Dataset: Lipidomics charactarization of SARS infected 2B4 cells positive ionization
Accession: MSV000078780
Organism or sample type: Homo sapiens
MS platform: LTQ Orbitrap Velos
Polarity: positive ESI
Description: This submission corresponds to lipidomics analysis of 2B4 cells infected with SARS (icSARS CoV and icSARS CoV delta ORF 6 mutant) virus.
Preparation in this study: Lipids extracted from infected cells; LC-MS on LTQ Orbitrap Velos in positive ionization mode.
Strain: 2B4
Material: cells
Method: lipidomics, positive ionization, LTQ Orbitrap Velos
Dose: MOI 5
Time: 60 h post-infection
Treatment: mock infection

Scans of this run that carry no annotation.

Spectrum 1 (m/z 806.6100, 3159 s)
184.0323  175 / 184.9716  13 / 294.2859  37 / 323.3458  12 / 361.2962  27 / 385.2969  131 / 386.2911  207 / 387.3098  113 / 389.3384  52 / 390.3787  35 / 392.2987  1000 / 392.9279  51 / 415.3481  552 / 417.3783  20 / 418.3284  160 / 420.3527  482 / 421.3519  679 / 422.3616  313 / 446.3788  157 / 538.3632  18 / 607.6038  20 / 637.6469  15 / 665.6625  121 / 747.5743  35 / 762.7279  14 / 787.6710  91 / 788.6619  344 / 789.3799  21

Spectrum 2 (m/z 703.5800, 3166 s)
184.0418  1000 / 184.8281  25 / 339.3009  126 / 340.3054  142 / 364.2676  497 / 365.2777  418 / 365.8979  19 / 390.2882  14 / 391.4089  23 / 392.3206  23 / 393.3030  20 / 647.5364  44 / 685.6258  282

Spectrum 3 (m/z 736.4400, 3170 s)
184.0042  1000 / 184.9818  221 / 185.9795  56 / 294.2997  46 / 295.3036  18 / 321.9835  213 / 323.0388  55 / 361.3712  100 / 362.3589  323 / 378.2806  30 / 379.3780  326 / 380.3550  882 / 381.0247  29 / 589.5715  44 / 590.7219  22 / 595.5975  10 / 611.5568  81 / 612.6808  49 / 677.6075  15 / 717.9252  35 / 719.3289  523 / 727.5350  11

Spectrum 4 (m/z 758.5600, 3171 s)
184.0489  1000 / 339.3753  11 / 340.3607  14 / 341.3025  11 / 367.3187  17 / 368.3988  35 / 369.3478  17 / 390.2904  76 / 391.3082  110 / 392.2944  68 / 418.3086  47 / 419.3170  71 / 420.3345  47 / 589.6682  42 / 596.6616  43 / 617.6367  133 / 699.6309  13 / 740.6606  59

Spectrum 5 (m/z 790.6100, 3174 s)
184.0417  528 / 185.0261  109 / 186.0153  39 / 406.4328  12 / 605.6079  1000 / 606.2876  49 / 649.5764  131 / 731.6066  23 / 747.6685  30

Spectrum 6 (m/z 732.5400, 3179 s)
184.0347  770 / 184.8205  10 / 339.3102  147 / 340.2836  258 / 341.2798  143 / 364.2568  92 / 365.2578  139 / 366.2688  84 / 367.4138  22 / 368.3286  47 / 369.3345  30 / 392.2991  538 / 393.3094  1000 / 394.3076  598 / 591.6126  207 / 714.6334  298

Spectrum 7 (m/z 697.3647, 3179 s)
305.2892  122 / 312.3151  16 / 323.3101  760 / 340.0320  177 / 473.3915  11 / 573.6026  25 / 585.5097  104 / 599.6549  15 / 623.5364  14 / 641.5305  1000 / 642.2039  40 / 679.6337  147 / 680.3926  530

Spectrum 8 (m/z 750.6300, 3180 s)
104.1070  12 / 124.9994  16 / 184.0731  1000 / 185.0768  247 / 186.0775  112

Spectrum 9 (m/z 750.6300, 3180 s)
184.0378  1000 / 185.0202  257 / 186.0150  78 / 359.2439  20 / 361.2576  28 / 364.2589  177 / 365.3087  11 / 387.2980  87 / 390.2866  116 / 392.2875  60 / 511.4446  13 / 609.5754  19 / 626.6082  11 / 707.6528  17 / 732.5878  68

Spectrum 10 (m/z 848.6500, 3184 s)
184.0222  1000 / 184.8475  29 / 536.4662  19 / 538.5167  19 / 549.4819  24 / 552.4150  63 / 575.5514  21 / 577.6465  45 / 663.6865  64 / 665.7119  12 / 707.6785  225 / 747.6380  27 / 787.6995  10 / 788.7118  80 / 789.6749  104 / 830.0836  15 / 830.9794  19 / 831.8198  14

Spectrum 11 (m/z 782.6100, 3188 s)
184.0582  167 / 389.3533  18 / 390.3366  79 / 391.3556  24 / 392.3384  61 / 393.3351  97 / 394.3199  40 / 420.3618  17 / 421.3787  26 / 422.3688  16 / 599.5935  61 / 602.6785  12 / 627.6033  20 / 641.6671  1000 / 642.3537  35 / 723.5800  292 / 724.2626  11 / 764.6897  40

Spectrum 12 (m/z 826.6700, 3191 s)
184.0120  1000 / 184.9948  96 / 185.9855  22 / 627.5621  305 / 641.5926  14 / 643.6672  10 / 646.6035  11 / 684.6141  16 / 685.6708  116 / 766.6687  23 / 767.5963  31 / 783.6982  43 / 808.7230  72

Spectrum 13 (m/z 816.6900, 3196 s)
184.0254  1000 / 184.9931  228 / 186.0155  107 / 631.7120  19 / 757.6680  35 / 797.7604  188 / 798.7655  124

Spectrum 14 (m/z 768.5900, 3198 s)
184.0373  183 / 341.2893  14 / 363.3225  15 / 377.3209  53 / 378.2837  29 / 391.3967  13 / 392.3184  156 / 406.3391  43 / 627.5934  1000 / 628.4338  38 / 709.5903  112 / 725.5621  34 / 750.6391  36

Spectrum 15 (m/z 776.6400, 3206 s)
184.0252  1000 / 185.0220  236 / 186.0260  62 / 385.2466  49 / 390.2648  23 / 392.2969  126 / 511.4159  11 / 652.6488  312 / 653.3282  15 / 733.6667  12 / 758.6198  28

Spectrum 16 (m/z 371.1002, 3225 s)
91.0573  167 / 101.0592  19 / 111.0436  35 / 129.0543  37 / 147.0643  13 / 149.0446  34 / 167.0555  17 / 266.9991  45 / 268.9783  88 / 281.0501  29 / 285.0092  1000 / 299.0609  67 / 339.0359  23 / 339.3303  13 / 355.0695  239

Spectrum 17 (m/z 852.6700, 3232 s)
184.0156  1000 / 184.9992  175 / 186.0281  32 / 478.5555  14 / 539.4294  20 / 551.6184  22 / 578.6517  10 / 579.5623  27 / 653.6260  52 / 667.7155  14 / 668.6787  18 / 669.6536  15 / 711.7422  51 / 721.7639  21 / 770.7377  52 / 792.5997  141 / 793.6462  149 / 834.4921  43 / 835.5152  143

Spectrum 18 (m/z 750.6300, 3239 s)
184.0421  1000 / 185.0401  285 / 186.0370  101 / 359.2603  22 / 361.2752  42 / 364.2684  258 / 365.1981  14 / 387.2905  119 / 390.2709  162 / 392.2939  91 / 511.5191  12 / 609.5838  31 / 626.6419  80 / 707.5833  19 / 732.5905  96

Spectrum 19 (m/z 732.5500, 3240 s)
184.0406  591 / 184.7975  21 / 339.3076  39 / 340.2974  53 / 341.3025  33 / 364.2862  10 / 365.2689  18 / 392.3159  132 / 393.3037  221 / 394.3192  145 / 591.6393  1000 / 714.6101  71

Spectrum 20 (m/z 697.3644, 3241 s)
165.1897  13 / 207.2181  13 / 223.2183  12 / 305.2955  179 / 311.2995  116 / 323.3125  1000 / 340.0487  248 / 367.3993  21 / 387.3244  11 / 417.2249  14 / 473.2911  55 / 501.4286  14 / 529.5083  76 / 551.6254  10 / 557.4319  25 / 573.6035  63 / 577.6653  16 / 585.4888  43 / 599.5457  43 / 623.4830  56 / 641.5147  502 / 642.4370  12 / 669.5756  11 / 679.4844  334 / 680.3572  753 / 680.9806  28

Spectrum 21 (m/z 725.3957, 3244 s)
333.3552  236 / 340.0066  183 / 351.3448  1000 / 361.2568  141 / 362.2784  146 / 364.2762  490 / 365.2803  418 / 600.6801  35 / 601.6811  21 / 627.5937  20 / 666.5826  131 / 669.5631  60 / 681.5210  50 / 682.5514  41 / 706.6388  49 / 707.7130  243 / 708.4420  396

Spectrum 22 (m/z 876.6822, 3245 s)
184.0208  1000 / 184.8069  28 / 564.5170  11 / 577.5965  153 / 592.5576  30 / 603.6154  85 / 605.7584  28 / 689.7618  13 / 690.7353  15 / 691.7213  83 / 693.6500  19 / 733.7083  11 / 734.9409  68 / 735.7188  383 / 740.7096  13 / 744.7583  12 / 745.6485  68 / 759.6615  11 / 789.4190  12 / 794.7325  53 / 808.7236  21 / 817.6279  22 / 858.4842  29 / 859.7857  27

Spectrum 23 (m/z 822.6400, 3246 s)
184.0301  1000 / 185.0930  37 / 186.0677  10 / 523.5311  37 / 526.4547  19 / 535.6309  11 / 536.5096  11 / 537.5610  12 / 549.5994  68 / 550.5883  20 / 551.5557  82 / 554.4715  33 / 563.6671  12 / 577.6194  35 / 609.6447  13 / 637.5969  58 / 639.6241  55 / 640.6447  15 / 642.6954  55 / 659.7659  10 / 660.6292  21 / 667.7289  20 / 681.6606  895 / 682.7092  41 / 699.8118  19 / 762.7142  48 / 763.6461  579 / 764.6618  58 / 779.6476  240 / 780.6086  25 / 804.6536  32 / 805.8073  18

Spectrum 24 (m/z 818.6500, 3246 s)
184.0345  1000 / 185.0065  184 / 186.0312  41 / 434.3923  19 / 463.2717  10 / 547.5029  16 / 552.4593  11 / 633.6527  169 / 677.6043  47 / 758.5552  22 / 759.6107  96 / 775.6174  28 / 800.7322  19

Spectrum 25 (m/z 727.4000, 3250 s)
153.0383  18 / 191.2126  10 / 211.1078  11 / 333.3555  282 / 335.3401  168 / 340.0047  197 / 341.0953  80 / 342.0087  208 / 351.3487  1000 / 352.3877  533 / 353.3640  700 / 363.3588  55 / 364.2645  172 / 365.2394  80 / 366.3276  32 / 367.7572  10 / 390.3518  29 / 391.3419  26 / 586.6847  21 / 629.6313  12 / 667.6103  71 / 668.5692  211 / 671.6691  11 / 683.7935  24 / 684.5909  44 / 692.0236  11 / 709.7432  312 / 710.4410  921

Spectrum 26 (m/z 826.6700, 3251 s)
184.0388  1000 / 185.0149  110 / 186.0315  24 / 627.6107  448 / 641.6498  23 / 646.7769  13 / 685.6876  158 / 725.6005  15 / 766.6507  43 / 767.5966  81 / 783.6230  22 / 808.7608  49

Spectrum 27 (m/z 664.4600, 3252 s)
184.0731  57 / 281.2446  10 / 309.2780  10 / 327.0784  11 / 383.1391  94 / 384.1432  122 / 439.2024  277 / 440.2060  500 / 495.2648  409 / 496.2681  1000 / 551.3266  88 / 552.3309  335 / 607.3942  12 / 608.3931  56

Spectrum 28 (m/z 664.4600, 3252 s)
551.3480  40 / 552.3561  156 / 607.4625  123 / 608.4039  1000 / 609.2808  21 / 629.5647  22 / 646.6413  22 / 647.5633  24

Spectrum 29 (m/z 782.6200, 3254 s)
184.0246  217 / 264.2456  28 / 356.3703  12 / 361.2937  18 / 362.2723  31 / 363.3106  16 / 364.2752  71 / 389.3585  12 / 390.3009  63 / 391.3254  79 / 392.3138  195 / 393.3129  60 / 394.2867  22 / 419.3636  43 / 420.3522  97 / 421.3528  147 / 422.3686  85 / 444.3426  17 / 446.3683  48 / 590.6423  41 / 599.5738  100 / 602.6476  687 / 604.6655  83 / 620.6608  287 / 627.5896  22 / 641.6464  1000 / 722.6667  13 / 723.5606  536 / 724.2863  16 / 763.6732  13 / 764.6773  109

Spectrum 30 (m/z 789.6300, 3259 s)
184.0336  1000 / 184.9980  203 / 186.0236  34 / 604.5720  76 / 770.7717  20 / 771.7268  106

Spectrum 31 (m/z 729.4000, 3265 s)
184.1280  68 / 277.2814  42 / 333.3740  100 / 334.3362  256 / 335.4113  332 / 337.3444  226 / 340.2968  252 / 341.9484  393 / 343.0321  105 / 344.1175  105 / 351.3954  567 / 352.4353  855 / 355.3894  148 / 364.3053  108 / 365.3200  73 / 366.4035  36 / 390.3326  722 / 391.3128  1000 / 392.3550  688 / 393.3430  518 / 489.4432  34 / 565.5986  57 / 566.6318  43 / 575.7599  48 / 588.6318  98 / 631.6619  81 / 655.7614  42 / 669.5704  207 / 670.6093  203 / 672.6476  69 / 673.6298  85 / 685.6223  87 / 686.6815  68 / 694.7344  30 / 711.7163  830 / 712.4809  996

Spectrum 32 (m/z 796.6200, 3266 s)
184.0223  1000 / 185.0160  65 / 186.0905  12 / 264.1927  15 / 265.2753  18 / 390.3354  10 / 406.3174  21 / 407.4335  27 / 408.4946  12 / 459.2787  14 / 523.5634  31 / 527.4252  11 / 528.4360  12 / 537.6166  13 / 551.6271  14 / 591.7000  19 / 612.7745  17 / 613.7111  51 / 614.6582  19 / 615.6777  44 / 616.6982  32 / 633.6714  18 / 634.6676  14 / 641.6795  23 / 654.6479  18 / 655.6204  781 / 656.5061  14 / 736.6313  120 / 737.6064  790 / 738.6663  12 / 753.5914  137 / 763.7162  13 / 778.7000  27 / 779.6228  25 / 796.6176  47

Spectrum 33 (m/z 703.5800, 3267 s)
184.0576  1000 / 339.3083  98 / 340.2903  111 / 364.2706  382 / 365.2693  356 / 390.3987  11 / 391.4011  13 / 392.3592  14 / 393.3145  18 / 605.5949  12 / 647.6174  12 / 685.6337  248

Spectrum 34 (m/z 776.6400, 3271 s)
184.0494  1000 / 185.0451  231 / 186.0057  69 / 294.3314  11 / 385.3057  224 / 387.3275  40 / 390.3073  101 / 392.3405  597 / 511.5681  10 / 577.6628  13 / 591.6415  81 / 633.6943  29 / 634.6744  43 / 635.6676  364 / 636.2951  14 / 652.6769  167 / 732.5852  19 / 733.5906  52 / 758.5956  119 / 776.6397  25

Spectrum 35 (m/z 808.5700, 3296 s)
183.9895  421 / 294.2976  35 / 363.3297  61 / 364.3117  18 / 387.3266  22 / 388.3078  38 / 389.2907  28 / 390.3430  23 / 391.3484  27 / 392.2803  1000 / 393.2879  19 / 417.3267  545 / 418.3055  77 / 419.3993  16 / 420.3322  91 / 421.3209  132 / 422.3209  59 / 446.3524  302 / 447.3570  29 / 448.3523  39 / 449.3670  36 / 450.3187  22 / 472.3969  19 / 537.5005  35 / 540.3303  16 / 616.6303  24 / 625.5607  93 / 628.6446  437 / 630.7245  56 / 639.6895  17 / 646.6332  189 / 667.6444  728 / 748.6664  25 / 749.5597  417 / 789.6971  32 / 790.6770  236

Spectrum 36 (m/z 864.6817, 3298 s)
184.0287  1000 / 184.9466  22 / 540.6597  23 / 565.5464  17 / 577.8988  31 / 578.5848  25 / 591.6254  12 / 593.6581  17 / 653.6278  42 / 679.6915  73 / 681.6672  94 / 709.7756  37 / 723.7608  36 / 728.6767  31 / 733.6393  45 / 747.7441  43 / 782.6525  305 / 796.7226  64 / 805.6364  390 / 829.7681  12 / 846.5515  46 / 847.5635  31

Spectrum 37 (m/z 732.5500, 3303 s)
184.0658  1000 / 339.2823  16 / 340.3037  27 / 341.2905  15 / 392.3171  66 / 393.3299  104 / 394.3075  59 / 591.6394  229 / 713.8143  12 / 714.6634  34

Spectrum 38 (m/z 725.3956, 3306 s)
237.1707  10 / 333.3459  262 / 340.0084  217 / 351.3375  1000 / 362.3544  13 / 364.2535  28 / 365.3381  15 / 666.5534  12 / 708.3060  540

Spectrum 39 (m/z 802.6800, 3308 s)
184.0294  385 / 185.0026  55 / 186.0106  11 / 418.3763  14 / 603.5812  16 / 617.6367  17 / 622.6674  20 / 640.6862  1000 / 641.3957  41 / 659.6737  18 / 660.6711  34 / 661.6566  261 / 662.3187  15 / 759.6189  62 / 784.7370  24

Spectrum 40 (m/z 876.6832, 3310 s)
184.0047  763 / 184.9842  12 / 575.5806  13 / 576.5051  11 / 577.5684  193 / 579.6581  16 / 592.5959  18 / 603.6631  89 / 605.6470  33 / 690.8187  13 / 691.7604  74 / 693.6346  22 / 735.6776  1000 / 736.6223  11 / 740.6852  15 / 745.6939  39 / 794.7216  11 / 808.6880  12 / 816.4686  15 / 817.6339  40 / 858.7962  25 / 859.7818  39
